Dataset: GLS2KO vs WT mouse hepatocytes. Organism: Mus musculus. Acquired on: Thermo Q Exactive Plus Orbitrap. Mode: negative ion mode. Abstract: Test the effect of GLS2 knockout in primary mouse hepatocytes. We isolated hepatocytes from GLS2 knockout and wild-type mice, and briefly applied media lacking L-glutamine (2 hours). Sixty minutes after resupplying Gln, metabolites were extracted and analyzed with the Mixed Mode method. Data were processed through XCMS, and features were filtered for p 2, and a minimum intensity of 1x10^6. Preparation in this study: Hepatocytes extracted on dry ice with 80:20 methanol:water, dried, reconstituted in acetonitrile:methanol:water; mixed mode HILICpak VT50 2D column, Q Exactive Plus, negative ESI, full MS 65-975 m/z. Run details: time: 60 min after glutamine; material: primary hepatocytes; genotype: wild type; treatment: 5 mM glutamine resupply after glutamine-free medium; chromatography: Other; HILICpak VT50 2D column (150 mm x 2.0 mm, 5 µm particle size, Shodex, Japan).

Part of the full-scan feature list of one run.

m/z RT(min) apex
182.9887 4.18 2.8e5
101.0244 4.18 1.3e5
145.0871 4.18 4.7e4
182.9887 4.26 2.0e5
248.8434 4.27 1.1e5
126.8849 4.27 4.4e4
126.9248 4.29 5.0e4
182.9886 4.32 2.6e5
92.0255 4.32 1.3e5
126.7595 4.36 1.6e5
127.0521 4.36 1.1e5
126.9515 4.41 4.5e4
469.9133 4.41 4.4e4
126.7589 4.42 2.7e5
401.9262 4.42 5.9e4
197.9633 4.48 5.5e4
83.0251 4.50 9.3e4
126.2134 4.50 4.6e4
341.9226 4.51 2.1e5
333.9385 4.51 8.6e4
265.9507 4.51 6.7e4
127.6019 4.51 4.4e4
126.7597 4.56 1.3e5
101.0244 4.57 1.3e5
113.1082 4.57 7.4e4
112.8628 4.59 5.5e4
126.9248 4.59 5.0e4
126.7588 4.63 3.3e5
126.8849 4.63 5.0e4
126.9250 4.69 5.8e4
127.0510 4.70 2.3e5
127.0523 4.70 4.8e4
126.8580 4.70 4.6e4
466.8427 4.72 4.6e4
126.8849 4.73 4.7e4
126.9253 4.75 6.2e4
99.0088 4.78 1.0e5
134.0472 4.80 2.0e5
157.0367 4.80 1.1e5
112.0517 4.80 8.5e4
261.9595 4.80 8.2e4
113.1083 4.80 7.9e4
112.8628 4.80 7.6e4
131.0350 4.80 5.6e4
134.0475 4.87 1.3e5
127.0510 4.92 3.1e5
126.7593 4.93 2.2e5
87.0088 4.95 2.7e5
69.0095 4.95 2.3e5
92.0255 4.95 1.3e5
126.8580 4.95 5.1e4
127.0515 5.02 1.7e5
127.0524 5.02 7.1e4
126.8857 5.05 5.5e4
126.8851 5.08 9.9e4
83.0251 5.09 1.4e5
316.7395 5.11 2.3e5
127.0520 5.11 1.7e5
242.1763 5.11 1.1e5
318.7377 5.11 9.4e4
126.2139 5.11 5.4e4
356.8972 5.11 4.4e4
126.7598 5.12 2.0e5
173.1013 5.12 7.2e4
91.0037 5.14 1.9e5
142.9962 5.14 1.5e5
270.8123 5.14 1.3e5
310.0523 5.14 7.4e4
160.0616 5.14 7.3e4
112.8629 5.14 7.1e4
113.1083 5.14 6.3e4
72.9931 5.14 4.9e4
98.8485 5.14 4.5e4
242.0647 5.15 2.0e5
187.1089 5.15 6.0e4
126.8848 5.17 7.1e4
126.9248 5.19 9.3e4
250.8404 5.21 2.6e5
96.9601 5.21 1.3e5
170.0436 5.21 7.6e4
228.9942 5.21 7.5e4
71.0139 5.21 7.1e4
158.0823 5.21 6.8e4
302.1013 5.22 2.2e5
116.9346 5.22 1.7e5
144.0666 5.22 1.5e5
217.8360 5.22 1.2e5
161.0456 5.22 7.0e4
126.2136 5.22 7.0e4
127.6018 5.22 6.9e4
215.8378 5.24 3.2e5
101.0244 5.24 2.4e5
83.0251 5.24 1.7e5
224.9031 5.24 1.7e5
300.9217 5.24 1.6e5
225.0618 5.24 1.3e5
343.9772 5.24 7.8e4
126.5564 5.24 6.6e4
198.0749 5.24 6.6e4
370.0891 5.24 4.5e4
